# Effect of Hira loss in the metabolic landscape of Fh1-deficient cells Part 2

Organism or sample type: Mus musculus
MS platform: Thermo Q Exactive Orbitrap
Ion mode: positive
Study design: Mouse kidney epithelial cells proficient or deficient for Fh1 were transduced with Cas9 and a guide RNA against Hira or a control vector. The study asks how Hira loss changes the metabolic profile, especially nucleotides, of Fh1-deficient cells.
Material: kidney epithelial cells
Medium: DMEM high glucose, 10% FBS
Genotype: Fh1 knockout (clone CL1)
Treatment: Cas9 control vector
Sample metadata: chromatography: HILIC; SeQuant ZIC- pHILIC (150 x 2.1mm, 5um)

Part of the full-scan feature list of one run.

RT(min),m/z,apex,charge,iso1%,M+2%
17.88,666.321,1.4e5,-,-,-
17.88,408.869,1.4e5,-,-,-
17.90,707.810,1.2e6,1,28,-
17.90,185.115,1.1e6,-,-,-
17.90,398.885,1.0e6,-,-,-
17.90,320.904,9.9e5,-,-,-
17.90,157.083,8.3e5,-,-,-
17.90,747.829,8.1e5,-,-,-
17.90,605.792,7.7e5,-,-,-
17.90,802.783,6.7e5,-,-,-
17.90,729.792,6.7e5,-,-,-
17.90,687.802,6.1e5,-,-,-
17.90,171.099,6.0e5,-,-,-
17.90,823.296,5.8e5,2,127,-
17.90,854.296,5.8e5,2,81,-
17.90,801.314,5.7e5,2,158,-
17.90,705.838,5.0e5,-,-,-
17.90,824.763,4.6e5,-,-,-
17.90,316.921,4.5e5,-,-,-
17.90,250.949,3.7e5,-,-,-
17.90,845.276,3.6e5,-,-,-
17.90,781.303,3.5e5,-,-,-
17.90,510.851,3.3e5,-,-,-
17.90,227.125,3.2e5,-,-,-
17.90,292.876,3.1e5,-,-,-
17.90,835.756,2.9e5,-,-,-
17.90,719.303,1.6e5,-,-,-
17.92,742.756,1.3e6,-,-,-
17.92,791.794,1.1e6,-,-,-
17.92,698.765,9.5e5,-,-,-
17.92,274.894,8.6e5,-,-,-
17.92,541.819,8.1e5,-,-,-
17.92,656.802,6.2e5,-,-,-
17.92,866.758,5.8e5,-,-,-
17.92,873.801,5.1e5,-,-,-
17.92,759.321,4.9e5,2,84,-
17.92,234.902,4.7e5,-,-,-
17.92,686.330,4.5e5,-,-,-
17.92,802.816,3.6e5,-,-,-
17.92,678.814,3.4e5,-,-,-
17.92,352.984,3.3e5,-,-,-
17.92,593.806,3.2e5,-,-,-
17.92,70.316,3.0e5,-,-,-
17.92,248.931,2.9e5,-,-,-
17.92,870.702,2.9e5,-,-,-
17.92,700.767,2.5e5,-,-,-
17.92,422.885,2.3e5,-,-,-
17.92,70.315,1.4e5,-,-,-
17.92,876.779,1.4e5,-,-,-
17.92,274.953,1.2e5,-,-,-
17.94,612.838,1.2e6,-,-,-
17.94,209.972,9.1e5,-,-,-
17.94,274.926,7.0e5,-,-,-
17.94,550.838,5.6e5,-,-,-
17.94,168.953,5.5e5,-,-,-
17.94,793.765,5.3e5,-,-,-
17.94,590.855,5.2e5,-,-,-
17.94,789.820,5.2e5,-,-,-
17.94,559.856,5.2e5,-,-,-
17.94,675.340,5.2e5,2,60,-
17.94,621.855,3.9e5,-,-,-
17.94,624.330,3.6e5,-,-,-
17.94,528.855,3.5e5,-,-,-
17.94,613.338,3.1e5,-,-,-
17.94,678.784,3.0e5,-,-,-
17.94,602.348,2.9e5,-,-,-
17.94,848.720,2.8e5,-,-,-
17.94,761.295,2.7e5,-,-,-
17.94,635.322,2.7e5,-,-,-
17.94,236.933,1.6e5,-,-,-
17.94,837.729,1.4e5,-,-,-
17.96,102.128,1.2e6,-,-,-
17.96,348.990,9.1e5,-,-,-
17.96,128.943,8.6e5,-,-,-
17.96,128.963,7.3e5,-,-,-
17.96,105.042,6.0e5,-,-,-
17.96,663.847,4.5e5,-,-,-
17.96,168.939,4.5e5,-,-,-
17.96,740.784,3.7e5,-,-,-
17.96,709.783,3.6e5,-,-,-
17.96,655.331,3.1e5,-,-,-
17.96,84.963,2.5e5,-,-,-
17.96,186.957,2.2e5,-,-,-
17.98,310.207,2.7e5,-,-,-
17.98,128.922,2.1e5,-,-,-
18.00,128.994,1.1e6,-,-,-
18.00,98.984,4.7e5,-,-,-
18.00,612.867,2.5e5,-,-,-
18.00,235.017,2.1e5,-,-,-
18.02,128.935,4.4e5,-,-,-
18.02,104.008,3.2e5,-,-,-
18.04,568.785,8.5e5,-,-,-
18.04,608.776,4.3e5,-,-,-
18.04,754.785,4.3e5,-,-,-
18.04,714.767,3.7e5,-,-,-
18.04,652.766,2.7e5,-,-,-
18.04,794.803,2.7e5,-,-,-
18.04,142.948,2.4e5,-,-,-
18.04,693.816,2.0e5,-,-,-
18.04,230.145,1.4e5,-,-,-
18.04,84.911,1.3e5,-,-,-
18.04,810.774,1.3e5,-,-,-
18.06,586.821,1.1e6,-,-,-
18.06,648.821,1.1e6,-,-,-
18.06,524.821,1.0e6,-,-,-
18.06,502.813,9.5e5,-,-,-
18.06,732.803,9.4e5,-,-,-
18.06,670.803,8.3e5,-,-,-
18.06,692.785,7.3e5,-,-,-
18.06,816.786,7.2e5,-,-,-
18.06,626.840,6.3e5,-,-,-
18.06,630.785,6.1e5,-,-,-
18.06,546.803,5.9e5,-,-,-
18.06,608.803,5.1e5,-,-,-
18.06,710.821,4.0e5,-,-,-
18.06,228.007,3.8e5,-,-,-
18.06,144.920,3.7e5,-,-,-
18.06,838.768,3.2e5,-,-,-
18.06,436.841,3.2e5,-,-,-
18.06,398.846,2.9e5,-,-,-
18.06,736.750,1.9e5,-,-,-
18.09,686.777,4.8e5,-,-,-
18.09,330.877,4.6e5,-,-,-
18.09,748.778,4.2e5,-,-,-
18.09,374.866,4.2e5,-,-,-
18.09,584.758,3.6e5,-,-,-
18.09,624.776,3.5e5,-,-,-
18.09,832.760,3.4e5,-,-,-
18.09,358.853,3.2e5,-,-,-
18.09,726.794,2.9e5,-,-,-
18.09,562.776,2.9e5,-,-,-
18.09,770.759,2.9e5,-,-,-
18.09,708.758,2.8e5,-,-,-
18.09,458.875,2.7e5,-,-,-
18.09,646.759,2.1e5,-,-,-
18.09,398.873,1.7e5,-,-,-
18.09,406.202,1.3e5,-,-,-
18.11,434.830,1.2e6,-,-,-
18.11,496.831,1.1e6,-,-,-
18.11,478.794,1.0e6,-,-,-
18.11,558.831,9.5e5,-,-,-
18.11,518.813,9.3e5,-,-,-
18.11,456.812,8.2e5,-,-,-
18.11,580.813,7.8e5,-,-,-
18.11,602.795,6.8e5,-,-,-
18.11,664.795,6.3e5,-,-,-
18.11,540.795,4.4e5,-,-,-
18.11,518.787,3.8e5,-,-,-
18.11,374.827,3.8e5,-,-,-
18.11,374.893,3.6e5,-,-,-
18.11,702.751,3.6e5,-,-,-
18.11,642.813,3.3e5,-,-,-
18.11,640.750,2.6e5,-,-,-
18.11,764.751,2.6e5,-,-,-
18.11,534.760,2.6e5,-,-,-
18.11,600.732,2.4e5,-,-,-
18.11,578.751,2.2e5,-,-,-
18.11,270.900,2.0e5,-,-,-
18.11,662.732,1.8e5,-,-,-
18.11,560.829,1.7e5,-,-,-
18.11,582.812,1.3e5,-,-,-
18.13,412.848,1.1e6,-,-,-
18.13,284.876,8.4e5,-,-,-
18.13,428.796,7.6e5,-,-,-
18.13,80.954,5.5e5,-,-,-
18.13,494.768,5.3e5,-,-,-
18.13,472.786,5.0e5,-,-,-
18.13,534.786,4.7e5,-,-,-
18.13,240.886,3.9e5,-,-,-
18.13,680.769,3.8e5,-,-,-
18.13,618.769,3.1e5,-,-,-
18.13,576.803,2.4e5,-,-,-
18.13,474.848,2.3e5,-,-,-
18.13,786.733,2.3e5,-,-,-
18.13,346.850,2.2e5,-,-,-
18.13,330.864,2.0e5,-,-,-
18.13,498.829,1.8e5,-,-,-
18.13,742.768,1.8e5,-,-,-
18.13,414.820,1.7e5,-,-,-
18.13,598.785,1.7e5,-,-,-
18.13,656.724,1.6e5,-,-,-
18.13,616.706,1.6e5,-,-,-
18.13,414.846,1.4e5,-,-,-
18.13,436.828,1.4e5,-,-,-
18.15,202.892,1.3e6,-,-,-
18.15,388.803,1.2e6,-,-,-
18.15,428.822,9.4e5,-,-,-
18.15,574.805,8.4e5,-,-,-
18.15,450.804,8.2e5,-,-,-
18.15,244.884,8.2e5,-,-,-
18.15,512.805,6.3e5,-,-,-
18.15,596.787,5.2e5,-,-,-
18.15,324.830,5.0e5,-,-,-
18.15,444.771,4.4e5,-,-,-
18.15,696.743,3.9e5,-,-,-
18.15,368.820,3.6e5,-,-,-
18.15,510.742,3.4e5,-,-,-
18.15,718.724,3.1e5,-,-,-
18.15,390.801,2.9e5,-,-,-
18.15,556.768,2.9e5,-,-,-
18.15,634.743,2.5e5,-,-,-
18.15,658.787,2.4e5,-,-,-
18.15,430.820,2.2e5,-,-,-
18.15,780.722,2.0e5,-,-,-
18.15,572.742,1.9e5,-,-,-
18.15,614.759,1.9e5,-,-,-
18.15,144.945,1.8e5,-,-,-
18.15,592.777,1.7e5,-,-,-
18.15,594.723,1.6e5,-,-,-
18.15,452.802,1.6e5,-,-,-
18.15,674.760,1.5e5,-,-,-
18.15,390.866,1.4e5,-,-,-
18.15,632.679,1.3e5,-,-,-
18.15,740.706,1.2e5,-,-,-
18.15,550.733,1.2e5,-,-,-
18.17,344.840,1.2e6,-,-,-
18.17,382.796,9.2e5,-,-,-
18.17,338.806,9.0e5,-,-,-
18.17,590.779,5.5e5,-,-,-
18.17,528.779,5.1e5,-,-,-
18.17,404.777,5.0e5,-,-,-
18.17,612.760,4.8e5,-,-,-
18.17,466.778,4.8e5,-,-,-
18.17,488.760,3.0e5,-,-,-
18.17,550.760,2.7e5,-,-,-
18.17,346.838,2.7e5,-,-,-
18.17,506.796,2.2e5,-,-,-
18.17,490.823,2.2e5,-,-,-
18.17,526.716,2.1e5,-,-,-
18.17,712.717,2.0e5,-,-,-
18.17,514.803,1.9e5,-,-,-
18.17,362.812,1.8e5,-,-,-
18.17,504.734,1.8e5,-,-,-
18.17,406.775,1.7e5,-,-,-
18.17,530.777,1.7e5,-,-,-
18.17,460.744,1.6e5,-,-,-
18.17,446.794,1.6e5,-,-,-
18.17,566.734,1.5e5,-,-,-
18.17,796.698,1.5e5,-,-,-
18.17,650.715,1.4e5,-,-,-
18.17,734.698,1.4e5,-,-,-
18.17,144.908,1.4e5,-,-,-
18.17,144.880,1.3e5,-,-,-
18.17,756.680,1.2e5,-,-,-
18.17,246.882,1.2e5,-,-,-
18.19,260.857,1.1e6,-,-,-
18.19,218.866,7.2e5,-,-,-
18.19,300.811,6.3e5,-,-,-
18.19,444.796,5.8e5,-,-,-
18.19,98.984,5.8e5,-,-,-
18.19,360.814,5.4e5,-,-,-
18.19,606.753,2.9e5,-,-,-
18.19,314.787,2.7e5,-,-,-
18.19,628.735,2.7e5,-,-,-
18.19,340.804,2.5e5,-,-,-
18.19,384.794,2.3e5,-,-,-
18.19,122.946,2.3e5,-,-,-
18.19,460.770,2.1e5,-,-,-
18.19,164.898,2.0e5,-,-,-
18.19,180.871,1.9e5,-,-,-
18.19,300.850,1.9e5,-,-,-
18.19,262.856,1.9e5,-,-,-
18.19,544.752,1.8e5,-,-,-
18.19,420.751,1.8e5,-,-,-
18.19,406.840,1.6e5,-,-,-
18.19,482.752,1.5e5,-,-,-
18.19,234.840,1.4e5,-,-,-
18.21,96.928,9.9e5,-,-,-
18.21,232.842,4.0e5,-,-,-
18.21,276.831,3.7e5,-,-,-
18.21,138.919,2.8e5,-,-,-
18.21,398.770,2.6e5,-,-,-
18.21,245.115,2.5e5,-,-,-
18.21,376.788,1.6e5,-,-,-
18.23,325.177,5.4e5,-,-,-
18.23,366.961,5.2e5,-,-,-
18.23,368.958,1.7e5,-,-,-
18.25,203.223,4.1e5,-,-,-
18.25,231.099,1.4e5,-,-,-
18.25,332.162,1.3e5,-,-,-
18.28,243.981,4.3e5,-,-,-
18.30,364.964,4.6e5,1,17,-
18.30,277.095,3.3e5,-,-,-
18.30,232.040,2.7e5,-,-,-
18.30,198.923,2.1e5,-,-,-
18.32,441.188,1.7e5,1,24,-
18.36,421.173,2.1e5,-,-,-
18.42,98.984,6.8e5,-,-,-
18.46,478.794,1.3e5,-,-,-
18.51,274.910,1.1e6,-,-,-
18.51,129.139,7.6e5,-,-,-
18.51,318.900,5.3e5,-,-,-
18.51,340.882,4.1e5,-,-,-
18.51,296.918,3.8e5,-,-,-
18.51,356.856,2.6e5,-,-,-
18.51,396.848,2.3e5,-,-,-
18.51,252.928,2.2e5,-,-,-
18.51,380.874,2.2e5,-,-,-
18.51,402.882,2.1e5,-,-,-
18.51,418.856,2.0e5,-,-,-
18.51,208.939,1.7e5,-,-,-
18.51,380.900,1.6e5,-,-,-
18.51,464.883,1.4e5,-,-,-
18.51,542.857,1.3e5,-,-,-
18.51,446.846,1.2e5,-,-,-
18.51,502.838,1.2e5,-,-,-
18.51,462.820,1.2e5,-,-,-
18.57,112.112,2.5e5,-,-,-
18.59,98.984,8.0e5,-,-,-
18.59,147.168,5.5e5,-,-,-
18.66,157.170,2.8e5,-,-,-
18.68,146.980,1.8e5,-,-,-
18.70,79.021,1.3e6,-,-,-
18.70,98.984,9.0e5,-,-,-
18.70,242.878,1.4e5,-,-,-
18.72,95.060,1.9e5,-,-,-
18.74,424.864,1.2e5,-,-,-
18.85,180.904,1.4e5,-,-,-
18.85,204.922,1.2e5,-,-,-
18.87,72.081,5.9e5,-,-,-
18.87,266.897,1.5e5,-,-,-
18.87,100.112,1.2e5,-,-,-
18.89,212.118,1.2e5,-,-,-
18.91,226.904,2.4e5,-,-,-
18.93,186.912,2.9e5,-,-,-
18.98,226.937,1.4e5,-,-,-
18.98,111.067,1.3e5,-,-,-
19.00,98.984,9.1e5,-,-,-
19.00,180.964,2.1e5,-,-,-
19.08,223.096,1.4e5,-,-,-
19.08,212.109,1.2e5,-,-,-
19.13,88.076,6.6e5,-,-,-
19.13,89.107,6.5e5,-,-,-
19.13,158.165,4.9e5,-,-,-
19.15,98.984,8.9e5,-,-,-
19.15,425.214,1.2e5,-,-,-
19.17,164.930,5.3e5,-,-,-
19.19,186.944,1.6e5,-,-,-
19.21,831.196,1.4e5,-,-,-
19.28,212.127,1.4e5,-,-,-
19.30,98.984,8.6e5,-,-,-
19.30,202.922,1.5e5,-,-,-
19.36,88.076,6.7e5,-,-,-
19.36,152.128,2.1e5,-,-,-
19.39,103.131,1.6e5,-,-,-
19.41,142.948,4.1e5,-,-,-
19.41,300.195,2.2e5,-,-,-
19.41,831.196,1.3e5,-,-,-
19.43,348.028,1.5e5,-,-,-
19.47,114.091,1.2e6,-,-,-
19.47,404.236,1.5e5,-,-,-
19.51,212.125,1.5e5,-,-,-
19.56,212.131,1.5e5,-,-,-
19.62,79.021,1.3e6,-,-,-
19.64,141.091,1.2e5,-,-,-
19.66,98.984,8.6e5,-,-,-
19.68,72.081,4.5e5,-,-,-
19.75,212.064,2.0e5,-,-,-
19.77,140.971,2.8e5,-,-,-
19.81,308.091,1.5e5,-,-,-
19.81,212.177,1.2e5,-,-,-
19.81,831.028,1.2e5,-,-,-
19.83,184.073,2.3e5,-,-,-
19.83,262.907,1.2e5,-,-,-
19.88,79.021,1.3e6,-,-,-
19.90,88.076,6.7e5,-,-,-
19.90,212.060,1.7e5,-,-,-
19.92,212.084,5.2e5,-,-,-
19.92,212.109,1.9e5,-,-,-
19.96,98.984,8.9e5,-,-,-
19.96,305.251,7.3e5,-,-,-
19.98,123.040,4.5e5,-,-,-
19.98,236.113,1.8e5,-,-,-
20.00,374.063,1.4e5,-,-,-
20.07,97.991,1.1e5,-,-,-
20.09,212.181,1.5e5,-,-,-
20.09,270.148,1.4e5,-,-,-
20.11,372.066,1.3e5,-,-,-
20.13,423.183,3.2e5,-,-,-
20.13,212.128,2.0e5,-,-,-
20.19,200.172,4.0e5,-,-,-
20.22,271.143,2.6e5,-,-,-
20.24,656.252,1.2e5,-,-,-
20.26,234.918,3.2e5,-,-,-
20.26,168.946,2.9e5,-,-,-
20.28,88.076,5.7e5,-,-,-
20.30,212.106,5.0e5,-,-,-
20.30,212.103,4.0e5,-,-,-
20.30,212.012,1.4e5,-,-,-
20.36,462.146,1.9e5,-,-,-
20.41,288.225,3.7e5,-,-,-
20.41,177.112,1.3e5,-,-,-
20.43,212.078,2.4e5,-,-,-
20.43,212.063,2.4e5,-,-,-
20.43,212.112,1.9e5,-,-,-
20.43,382.200,1.7e5,-,-,-
20.43,212.178,1.1e5,-,-,-
20.45,212.130,2.1e5,-,-,-
20.47,130.050,1.3e5,-,-,-
20.51,193.095,2.2e5,-,-,-
